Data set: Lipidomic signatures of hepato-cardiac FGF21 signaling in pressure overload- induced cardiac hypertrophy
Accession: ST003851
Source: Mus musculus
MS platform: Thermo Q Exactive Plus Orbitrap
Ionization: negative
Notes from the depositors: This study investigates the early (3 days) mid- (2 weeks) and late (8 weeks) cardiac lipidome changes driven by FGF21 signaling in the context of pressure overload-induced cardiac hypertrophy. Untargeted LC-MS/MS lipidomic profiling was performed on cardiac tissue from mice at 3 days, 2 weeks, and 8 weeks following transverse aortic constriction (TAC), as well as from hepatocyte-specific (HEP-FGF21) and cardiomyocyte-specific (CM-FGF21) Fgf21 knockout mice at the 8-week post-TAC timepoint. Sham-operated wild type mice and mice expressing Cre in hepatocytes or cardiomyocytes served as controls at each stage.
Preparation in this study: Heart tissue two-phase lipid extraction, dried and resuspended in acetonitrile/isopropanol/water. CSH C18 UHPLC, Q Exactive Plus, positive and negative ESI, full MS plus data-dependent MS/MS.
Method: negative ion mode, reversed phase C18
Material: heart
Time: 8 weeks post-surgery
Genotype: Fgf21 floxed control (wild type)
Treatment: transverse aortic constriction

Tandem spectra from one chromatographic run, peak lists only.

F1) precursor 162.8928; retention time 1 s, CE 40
**Vs [>50%]** 162.8925
**M [5-20%]** 145.8895
**W [<5%]** 69.0751,91.0176,92.9944,94.9919,101.9231,116.9195,118.9916,119.0492,135.0440,142.9917

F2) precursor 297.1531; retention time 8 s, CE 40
**Vs [>50%]** 297.1526
**S [20-50%]** 183.0112
**W [<5%]** 76.9459,102.9525,128.9461,184.0198,197.0265,216.0093,228.9897,276.9879

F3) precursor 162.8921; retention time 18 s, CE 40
**Vs [>50%]** 162.8925
**M [5-20%]** 145.8895
**W [<5%]** 91.0175,92.9943,101.9225,116.9193,118.9914,119.0492,141.9651,142.9917,143.1239

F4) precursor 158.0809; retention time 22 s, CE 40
**Vs [>50%]** 115.9193
**S [20-50%]** 58.0283,116.0703
**M [5-20%]** 98.0596,114.0909,140.0706,141.8890,158.0810
**W [<5%]** 99.9244,116.9269

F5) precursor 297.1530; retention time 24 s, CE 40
**Vs [>50%]** 183.0113,297.1528
**M [5-20%]** 197.0272
**W [<5%]** 68.9943,170.0033,184.0188,216.0091,228.9899,256.9841,276.9900

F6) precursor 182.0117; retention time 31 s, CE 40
**Vs [>50%]** 149.9855
**S [20-50%]** 79.9558,182.0120
**W [<5%]** 106.9794,146.8676

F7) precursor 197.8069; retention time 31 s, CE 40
**Vs [>50%]** 162.8381,197.8073
**S [20-50%]** 160.8412

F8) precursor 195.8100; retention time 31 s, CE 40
**Vs [>50%]** 160.8411
**S [20-50%]** 195.8103

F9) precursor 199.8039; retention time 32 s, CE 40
**Vs [>50%]** 162.8382,164.8351,199.8043

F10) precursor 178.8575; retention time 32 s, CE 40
**Vs [>50%]** 178.8576
**W [<5%]** 161.8849

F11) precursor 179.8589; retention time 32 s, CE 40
**Vs [>50%]** 179.8584
**W [<5%]** 65.9967,79.9557,80.9638,97.0269,112.0503,136.0393,143.1561

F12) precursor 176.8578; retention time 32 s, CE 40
**Vs [>50%]** 176.8578
**S [20-50%]** 92.9943,159.8839
**M [5-20%]** 69.8832,113.0006,156.9897,160.8917
**W [<5%]** 128.9941,170.0874

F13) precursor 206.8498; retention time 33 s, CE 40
**Vs [>50%]** 164.8945
**S [20-50%]** 139.0000
**M [5-20%]** 143.0494
**W [<5%]** 79.9557,92.9943,148.8996

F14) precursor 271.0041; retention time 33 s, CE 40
**Vs [>50%]** 124.0061
**M [5-20%]** 79.9558

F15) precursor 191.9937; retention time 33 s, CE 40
**Vs [>50%]** 124.0061
**M [5-20%]** 79.9558

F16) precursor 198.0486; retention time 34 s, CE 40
**Vs [>50%]** 88.0389
**M [5-20%]** 130.0609

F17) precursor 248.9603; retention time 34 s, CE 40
**Vs [>50%]** 112.9842

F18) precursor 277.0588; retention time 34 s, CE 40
**Vs [>50%]** 124.0061
**M [5-20%]** 79.9557,88.0392,146.0811

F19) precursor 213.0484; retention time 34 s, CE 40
**Vs [>50%]** 197.9911
**S [20-50%]** 115.0194,145.0607
**M [5-20%]** 127.0500
**W [<5%]** 80.0127,128.0341

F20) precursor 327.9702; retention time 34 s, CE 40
**Vs [>50%]** 124.0061
**M [5-20%]** 79.9557,115.0193,115.9193,191.9945

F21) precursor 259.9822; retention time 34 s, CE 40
**Vs [>50%]** 124.0061
**M [5-20%]** 79.9557,115.0195,191.9945
**W [<5%]** 87.0073,114.0227,115.9188,116.0232

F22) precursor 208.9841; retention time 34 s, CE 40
**Vs [>50%]** 124.0060
**S [20-50%]** 61.9868,96.9588
**M [5-20%]** 55.9300,77.9126,79.9559,92.9943,110.9063,121.0294,125.0007,140.9946,142.9914,145.0076,149.0845,176.8585,188.9959

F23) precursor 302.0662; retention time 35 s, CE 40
**Vs [>50%]** 69.9449,78.9573,115.0196,145.0134,156.0129,159.8939,201.0130,228.0336,242.0811
**S [20-50%]** 113.0039,130.0164,204.1786

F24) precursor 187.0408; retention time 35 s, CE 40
**Vs [>50%]** 115.0194,187.0411
**W [<5%]** 71.0123

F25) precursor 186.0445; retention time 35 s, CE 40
**Vs [>50%]** 114.0231,186.0447
**M [5-20%]** 115.0194
**W [<5%]** 71.0122

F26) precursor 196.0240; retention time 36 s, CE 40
**Vs [>50%]** 181.0008
**S [20-50%]** 135.0075,196.0247
**M [5-20%]** 125.0232,153.0181
**W [<5%]** 79.0174,107.0124,109.0280,153.0062,168.0143

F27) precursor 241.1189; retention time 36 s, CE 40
**Vs [>50%]** 156.8938,241.1199
**S [20-50%]** 197.8561,198.1130
**M [5-20%]** 97.9298,99.9243,154.9920,198.0664,220.9847
**W [<5%]** 70.9177,116.9267,130.9909,161.9822,192.9889,215.8468

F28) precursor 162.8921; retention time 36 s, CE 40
**Vs [>50%]** 162.8925
**M [5-20%]** 145.8896
**W [<5%]** 58.9931,92.9943,116.9193,118.9245,119.0490,131.0123,134.9844,142.9919

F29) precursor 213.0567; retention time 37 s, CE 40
**Vs [>50%]** 180.8583
**S [20-50%]** 118.9229,145.0610,168.0141,197.9909
**M [5-20%]** 115.0195,192.9897,196.0098,213.0579
**W [<5%]** 69.9874,127.0502,144.9887,164.9955,193.0085

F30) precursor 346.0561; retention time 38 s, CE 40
**Vs [>50%]** 78.9575
**S [20-50%]** 96.9682,346.0566
**M [5-20%]** 134.0459
